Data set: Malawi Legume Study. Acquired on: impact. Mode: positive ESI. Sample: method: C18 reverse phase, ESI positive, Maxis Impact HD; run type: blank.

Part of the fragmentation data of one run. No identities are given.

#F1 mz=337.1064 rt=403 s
82.943: 6 | 184.075: 7 | 246.974: 9 | 277.210: 5 | 281.888: 5 | 286.879: 5 | 302.245: 8 | 314.975: 5 | 335.185: 11 | 337.108: 100

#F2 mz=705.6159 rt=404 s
90.019: 8 | 125.000: 7 | 149.056: 9 | 173.063: 7 | 184.073: 100 | 274.132: 8 | 275.058: 10 | 283.280: 8 | 340.322: 7 | 359.043: 7 | 395.036: 7 | 470.667: 7 | 496.713: 7 | 540.932: 9 | 549.554: 7 | 563.534: 7 | 566.539: 7 | 567.551: 8 | 630.895: 7 | 644.013: 10 | 676.666: 8 | 703.586: 9

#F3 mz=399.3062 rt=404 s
80.950: 77 | 109.102: 77 | 122.103: 94 | 151.118: 68 | 162.922: 65 | 197.009: 94 | 209.797: 81 | 222.117: 65 | 258.142: 87 | 264.968: 90 | 268.218: 68 | 290.854: 94 | 293.725: 65 | 310.099: 77 | 325.260: 97 | 352.864: 90 | 368.406: 65 | 370.975: 77 | 376.037: 100 | 382.278: 74 | 392.065: 74 | 397.186: 81

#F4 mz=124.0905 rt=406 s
82.064: 7 | 97.075: 4 | 124.088: 100

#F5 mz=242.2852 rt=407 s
85.097: 17 | 91.058: 6 | 106.950: 5 | 137.970: 8 | 176.966: 8 | 195.013: 10 | 196.997: 5 | 201.953: 6 | 202.095: 6 | 226.174: 6 | 227.126: 7 | 236.095: 11 | 242.287: 100

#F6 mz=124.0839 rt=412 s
80.784: 5 | 80.843: 9 | 99.947: 5 | 124.086: 100

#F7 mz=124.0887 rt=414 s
123.093: 7 | 124.066: 6 | 124.089: 100

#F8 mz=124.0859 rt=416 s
83.064: 5 | 84.958: 5 | 116.961: 4 | 124.088: 100

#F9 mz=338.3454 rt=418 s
95.085: 24 | 97.100: 30 | 107.969: 18 | 216.890: 18 | 219.093: 20 | 254.261: 22 | 274.872: 18 | 308.899: 20 | 327.912: 19 | 336.119: 21 | 338.343: 100

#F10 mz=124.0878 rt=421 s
107.058: 5 | 124.089: 100

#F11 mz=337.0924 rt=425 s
135.004: 68 | 156.140: 84 | 177.129: 55 | 197.005: 84 | 197.085: 77 | 268.996: 97 | 299.916: 74 | 315.884: 100 | 335.184: 58

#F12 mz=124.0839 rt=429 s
84.044: 6 | 101.948: 7 | 116.970: 6 | 124.087: 100
